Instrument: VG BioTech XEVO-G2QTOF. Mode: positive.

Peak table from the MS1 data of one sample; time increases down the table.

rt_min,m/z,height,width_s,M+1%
11.63,158.118,4.2e2,2,-
11.63,226.177,3.2e2,1,-
11.63,240.162,3.1e2,1,-
11.63,809.559,2.8e2,1,-
11.63,898.582,3.9e2,4,41
11.63,187.125,3.0e2,3,-
11.64,111.019,3.1e2,1,-
11.64,234.968,3.0e2,1,-
11.64,589.405,7.1e2,2,43
11.64,225.168,6.5e2,1,-
11.64,656.526,4.2e2,1,-
11.64,809.531,6.6e2,1,-
11.65,225.172,4.1e2,1,-
11.65,457.325,6.1e2,1,-
11.65,225.164,6.7e2,1,-
11.65,289.140,5.0e2,1,-
11.65,234.964,3.8e2,1,-
11.65,501.357,6.9e2,3,39
11.65,236.963,4.1e2,1,-
11.65,898.598,3.5e2,2,41
11.65,941.626,3.2e2,1,-
11.65,512.308,2.9e2,2,-
11.66,349.170,3.5e2,1,-
11.66,457.329,5.3e2,2,-
11.66,457.272,4.7e2,1,-
11.66,810.539,3.2e2,2,-
11.66,226.180,3.3e2,1,-
11.66,457.265,2.9e2,1,-
11.66,245.111,5.3e2,1,-
11.67,335.197,4.3e2,2,-
11.67,289.136,2.8e2,1,-
11.67,365.176,3.2e2,1,-
11.67,251.183,2.8e2,1,-
11.67,225.168,6.4e2,2,-
11.67,854.582,3.2e2,2,-
11.67,111.018,2.9e2,1,-
11.67,112.086,3.4e2,3,-
11.67,234.966,2.9e2,1,-
11.68,367.185,4.2e2,1,-
11.68,413.297,3.3e2,1,-
11.68,766.508,3.0e2,1,-
11.68,677.448,3.0e2,1,57
11.68,809.528,4.0e2,1,-
11.68,369.201,2.9e2,1,-
11.68,853.551,4.6e2,1,-
11.69,289.141,5.2e2,1,-
11.69,545.375,4.0e2,1,-
11.69,226.184,2.9e2,1,-
11.69,897.604,3.1e2,1,-
11.69,335.205,3.8e2,3,-
11.70,721.478,3.5e2,1,-
11.70,501.349,3.0e2,1,-
11.70,363.155,3.1e2,3,-
11.70,225.167,7.2e2,3,-
11.70,170.095,2.8e2,1,-
11.71,354.408,4.1e2,4,-
11.71,413.298,2.9e2,2,-
11.71,254.155,4.3e2,8,-
11.71,130.156,4.1e2,1,-
11.71,236.141,3.2e2,2,-
11.72,809.547,3.6e2,1,-
11.72,351.190,4.7e2,2,-
11.72,367.189,4.1e2,1,-
11.72,633.426,3.9e2,1,-
11.72,353.206,3.7e2,2,-
11.72,365.173,4.6e2,2,-
11.72,545.381,3.2e2,2,-
11.72,765.505,4.1e2,0,-
11.73,281.295,2.8e2,0,-
11.73,637.419,4.0e2,1,-
11.73,202.178,3.7e2,1,-
11.73,226.185,3.6e2,0,-
11.73,112.086,3.3e2,1,-
11.73,236.145,3.7e2,2,-
11.73,721.494,3.3e2,1,-
11.73,254.151,3.2e2,1,26
11.74,637.402,3.4e2,2,-
11.74,100.075,2.7e2,2,-
11.74,143.127,2.8e2,2,-
11.74,226.174,2.8e2,1,-
11.74,353.205,4.7e2,0,-
11.74,420.319,3.0e2,1,-
11.74,349.189,3.5e2,1,-
11.74,240.160,3.3e2,3,-
11.75,171.148,6.3e2,7,-
11.75,281.297,3.3e2,1,-
11.75,234.963,2.7e2,3,-
11.75,399.193,3.7e2,3,-
11.75,111.020,3.5e2,3,-
11.75,187.124,3.3e2,2,-
11.75,354.413,3.3e2,1,-
11.76,233.078,3.4e2,1,-
11.76,365.171,4.0e2,3,-
11.76,354.405,3.1e2,1,-
11.76,381.171,3.6e2,1,-
11.77,349.184,4.9e2,1,-
11.77,289.140,5.2e2,4,-
11.77,335.203,4.7e2,1,-
11.77,158.117,5.1e2,2,-
11.77,111.020,3.1e2,1,-
11.77,240.163,3.1e2,1,-
11.77,171.151,4.0e2,1,-
11.78,254.154,3.6e2,2,-
11.78,225.169,7.5e2,3,-
11.78,367.180,3.5e2,1,-
11.78,351.193,5.0e2,3,-
11.78,100.075,3.7e2,1,-
11.78,457.267,3.7e2,1,-
11.78,187.127,3.3e2,4,-
11.78,335.198,5.8e2,2,-
11.78,111.019,3.2e2,1,-
11.79,637.419,5.1e2,1,-
11.79,365.179,3.1e2,1,-
11.79,136.022,3.0e2,1,-
11.79,637.409,5.9e2,5,-
11.79,429.239,3.6e2,1,-
11.79,367.187,4.7e2,4,-
11.79,158.116,3.2e2,1,-
11.80,349.178,5.2e2,3,-
11.80,234.963,3.9e2,4,-
11.80,171.146,3.5e2,1,-
11.81,153.138,6.0e2,13,-
11.81,245.117,5.7e2,1,21
11.81,225.163,4.4e2,1,-
11.82,236.962,3.6e2,6,-
11.82,335.198,6.7e2,5,-
11.82,367.190,5.0e2,4,-
11.82,111.020,3.4e2,2,-
11.82,171.148,5.7e2,1,-
11.83,363.156,3.7e2,2,-
11.83,354.402,2.8e2,1,-
11.83,158.119,3.8e2,2,-
11.83,233.073,3.5e2,1,-
11.83,254.149,3.3e2,1,-
11.83,226.179,3.2e2,1,-
11.83,245.114,7.3e2,1,12
11.83,349.169,2.8e2,1,-
11.84,363.149,2.9e2,0,24
11.84,351.193,4.5e2,3,-
11.85,349.180,6.6e2,1,-
11.85,813.493,4.5e2,4,-
11.85,146.981,4.3e2,1,-
11.85,171.145,3.5e2,1,-
11.85,637.425,2.9e2,1,-
11.85,236.142,3.8e2,2,-
11.85,381.163,2.9e2,3,-
11.85,637.401,2.9e2,2,-
11.85,289.141,5.7e2,3,-
11.86,367.193,3.7e2,2,-
11.86,303.301,2.8e2,1,-
11.86,158.115,3.2e2,1,-
11.86,130.159,4.8e2,3,-
11.86,365.170,3.3e2,3,-
11.86,675.690,3.8e2,0,-
11.87,353.206,3.0e2,1,-
11.87,187.128,2.7e2,1,-
11.87,341.354,4.1e2,3,-
11.87,240.155,3.0e2,1,-
11.88,209.152,3.3e2,2,-
11.88,193.156,6.9e2,1,-
11.88,229.200,5.3e2,2,-
11.88,212.200,3.2e2,2,-
11.88,240.162,2.9e2,1,-
11.88,969.657,4.9e2,1,-
11.88,198.183,3.1e2,1,-
11.88,143.127,2.9e2,1,-
11.89,289.144,5.2e2,2,-
11.89,376.303,3.2e2,3,-
11.89,1013.684,2.8e2,2,-
11.89,193.158,7.2e2,3,18
11.89,175.149,4.9e2,1,-
11.89,209.156,3.4e2,1,-
11.89,637.406,2.9e2,1,-
11.89,251.181,2.8e2,1,-
11.89,504.314,2.7e2,1,-
11.89,191.140,2.9e2,1,-
11.89,1013.666,2.8e2,1,-
11.89,211.169,6.2e2,2,-
11.89,376.295,4.5e2,1,-
11.89,970.661,4.2e2,1,-
11.89,367.182,3.0e2,1,-
11.90,245.112,5.8e2,1,-
11.90,254.245,3.0e2,2,-
11.90,130.157,5.8e2,1,-
11.90,349.176,5.4e2,2,-
11.90,925.627,4.3e2,1,-
11.90,676.668,4.3e2,1,-
11.90,198.186,3.0e2,2,-
11.90,548.336,3.5e2,1,-
11.90,335.194,2.8e2,1,-
11.90,171.149,5.7e2,7,-
11.90,300.157,3.4e2,2,-
11.90,234.965,2.8e2,1,-
11.90,881.595,5.6e2,1,-
11.90,173.130,3.4e2,1,-
11.90,235.181,3.1e2,1,-
11.91,925.647,3.5e2,1,-
11.91,268.266,2.8e2,2,-
11.91,289.135,3.7e2,3,-
11.91,351.189,4.2e2,2,-
11.91,289.140,5.6e2,1,-
11.91,881.574,2.9e2,1,-
11.91,322.325,4.9e2,1,-
11.92,225.166,5.3e2,1,-
11.92,236.141,3.7e2,4,-
11.92,367.192,3.2e2,1,-
11.92,526.821,3.2e2,2,-
11.92,354.407,3.0e2,2,-
11.92,170.097,2.9e2,1,-
11.92,266.149,4.9e2,1,-
11.92,211.167,3.5e2,1,-
11.92,312.330,4.2e2,3,-
11.92,236.962,3.2e2,1,-
11.93,153.138,6.9e2,2,-
11.93,351.200,3.8e2,3,-
11.93,882.592,3.7e2,3,-
11.93,793.537,3.5e2,1,66
11.93,111.019,2.8e2,1,-
11.93,226.181,3.0e2,1,-
11.93,279.094,2.8e2,1,-
11.93,367.186,4.9e2,3,-
11.93,312.322,5.3e2,1,24
11.93,837.584,4.9e2,3,-
11.93,158.118,3.7e2,4,-
11.94,321.313,6.0e2,1,-
11.94,504.308,5.4e2,3,-
11.94,838.578,4.4e2,4,-
11.94,837.541,3.8e2,1,-
11.94,526.325,5.1e2,2,-
11.94,335.192,4.8e2,3,-
11.94,381.166,3.5e2,2,-
11.94,548.334,3.0e2,4,-
11.94,969.645,5.4e2,6,49
11.94,504.797,2.7e2,2,-
11.96,749.506,5.1e2,2,-
11.96,353.209,3.1e2,2,-
11.96,207.159,2.9e2,4,-
11.97,289.141,6.6e2,4,-
11.97,335.199,5.4e2,4,-
11.97,926.615,3.9e2,2,43
11.97,794.549,3.7e2,2,-
11.97,482.291,2.8e2,2,-
11.97,171.147,5.4e2,3,-
11.97,793.552,6.3e2,3,52
11.97,685.562,3.1e2,1,-
11.97,146.982,4.0e2,2,-
11.98,234.961,4.1e2,3,-
11.98,504.304,4.1e2,2,-
11.98,661.453,5.2e2,2,60
11.98,504.808,2.9e2,1,-
11.99,705.504,6.0e2,1,-
11.99,349.182,4.7e2,1,33
11.99,548.337,3.0e2,1,-
11.99,124.086,7.3e2,4,-
11.99,526.319,5.8e2,3,45
11.99,881.602,5.4e2,4,-
11.99,236.142,4.2e2,2,-
11.99,617.448,4.6e2,1,-
11.99,236.964,4.5e2,1,-
11.99,706.501,3.3e2,1,-
11.99,596.513,3.3e2,1,19
11.99,706.492,3.5e2,2,-
12.00,171.149,5.2e2,5,-
12.00,158.116,3.2e2,1,-
12.00,225.168,5.4e2,4,-
12.00,794.548,3.8e2,2,-
12.00,750.513,3.6e2,2,-
12.00,573.422,3.6e2,1,-
12.00,749.539,3.5e2,1,-
12.00,728.585,2.8e2,4,-
12.00,104.109,4.8e2,1,-
12.00,349.177,4.9e2,1,-
12.00,339.348,4.4e2,1,-
12.00,234.962,3.6e2,1,-
12.00,882.589,3.5e2,2,-
12.00,354.408,3.7e2,1,-
12.01,351.193,4.5e2,1,-
12.01,838.564,3.1e2,3,-
12.01,684.563,3.3e2,1,-
12.01,349.168,3.2e2,1,-
12.01,617.437,5.9e2,3,-
12.01,365.166,3.7e2,1,-
12.01,749.498,3.2e2,1,-
12.01,240.157,2.8e2,1,-
12.02,234.965,4.7e2,1,-
12.02,289.135,4.3e2,1,-
12.02,200.162,3.1e2,1,-
12.02,335.200,6.1e2,3,-
12.02,225.163,4.6e2,1,-
12.02,925.634,4.0e2,2,53
12.02,504.308,3.8e2,1,-
12.02,662.474,3.5e2,3,-
12.03,351.195,3.7e2,1,-
12.03,112.087,3.4e2,5,-
12.03,353.205,2.9e2,3,-
12.03,749.517,7.5e2,2,-
12.03,111.020,3.9e2,2,-
12.03,793.524,3.2e2,1,-
12.03,640.531,3.0e2,1,-
12.03,225.167,6.4e2,2,-
12.03,705.495,6.2e2,2,-
12.03,236.143,4.2e2,2,-
12.03,130.159,6.6e2,9,-
12.03,236.962,4.8e2,2,-
12.03,485.358,3.6e2,1,-
12.03,399.189,3.1e2,1,-
12.03,339.349,4.3e2,1,-
12.04,234.969,3.6e2,1,-
12.04,529.387,4.6e2,3,26
12.04,349.180,5.3e2,1,-
12.04,335.198,5.1e2,2,-
12.04,367.187,5.1e2,1,-
12.04,254.155,3.1e2,1,-
12.04,617.438,5.8e2,1,-
12.04,289.144,5.2e2,1,-
12.05,573.410,5.0e2,2,-
12.05,837.564,4.6e2,2,-
12.05,158.118,3.2e2,3,-
12.05,349.174,4.3e2,1,-
12.05,529.379,4.1e2,1,-
12.05,351.200,3.5e2,1,-
12.06,705.502,4.2e2,1,-
12.06,793.545,3.4e2,3,-
12.06,441.341,3.3e2,2,-
12.06,335.205,3.0e2,2,37
12.06,573.424,3.0e2,2,-
12.06,335.192,2.8e2,2,-
12.06,339.349,2.7e2,1,-
12.06,225.166,4.8e2,1,-
12.06,289.145,6.4e2,2,-
12.06,354.411,3.0e2,1,-
12.06,529.398,2.9e2,1,-
12.07,466.341,3.7e2,1,-
12.07,236.141,3.4e2,1,-
12.07,235.184,3.0e2,1,-
12.07,236.963,4.0e2,2,-
12.08,466.335,5.3e2,1,-
12.08,367.188,4.1e2,3,-
12.08,226.183,3.1e2,1,-
12.08,234.960,3.7e2,1,-
12.08,705.488,2.8e2,2,51
12.08,236.145,4.5e2,1,-
12.08,466.343,5.2e2,1,-
12.08,171.144,3.4e2,1,-
12.08,365.169,3.0e2,2,-
12.09,254.154,4.3e2,3,-
12.09,749.513,2.9e2,2,-
12.09,111.020,2.9e2,3,-
12.09,335.200,4.5e2,1,-
12.09,236.962,3.6e2,1,-
12.10,365.177,2.9e2,1,-
12.10,472.441,2.9e2,0,-
12.10,171.151,5.6e2,3,-
12.10,351.189,3.6e2,3,-
12.10,231.096,2.8e2,2,-
12.10,353.205,3.0e2,0,-
12.11,335.207,3.2e2,1,-
12.11,399.198,2.8e2,1,-
12.12,170.097,2.9e2,1,-
12.12,349.178,4.9e2,2,27
12.12,130.158,5.7e2,6,-
12.12,363.155,3.6e2,1,-
12.12,187.126,2.9e2,2,-
12.12,225.163,3.2e2,1,-
12.12,467.336,3.2e2,1,-
12.12,428.382,4.3e2,2,-
12.13,466.345,5.7e2,1,-
12.13,124.085,4.2e2,1,-
12.13,472.438,3.0e2,1,-
12.14,225.168,6.5e2,7,-
12.14,254.158,3.6e2,1,-
12.15,185.119,3.9e2,1,-
12.15,354.411,3.6e2,1,-
12.15,349.174,4.7e2,1,-
12.15,146.980,5.7e2,1,-
12.15,234.963,4.8e2,5,-
12.16,353.208,4.3e2,2,-
12.16,236.144,4.3e2,2,23
12.16,254.155,3.3e2,1,-
12.16,200.166,2.9e2,1,-
12.16,367.190,4.6e2,1,-
12.16,349.180,4.5e2,1,-
12.16,365.169,3.3e2,1,-
12.17,254.151,3.5e2,1,-
12.17,338.347,4.5e2,1,-
12.18,171.148,5.6e2,2,-
12.18,354.409,2.8e2,1,-
12.18,245.121,5.0e2,1,-
12.18,143.127,2.9e2,1,-
12.18,466.345,4.6e2,1,-
12.18,240.163,2.7e2,1,-
12.19,112.086,4.2e2,1,-
12.19,254.155,5.3e2,1,-
12.20,349.178,5.2e2,3,-
12.20,234.965,4.9e2,1,-
12.20,427.382,3.9e2,1,-
12.20,351.189,3.9e2,2,-
12.20,158.118,3.5e2,4,-
12.20,289.142,5.1e2,1,-
12.20,399.194,2.8e2,1,-
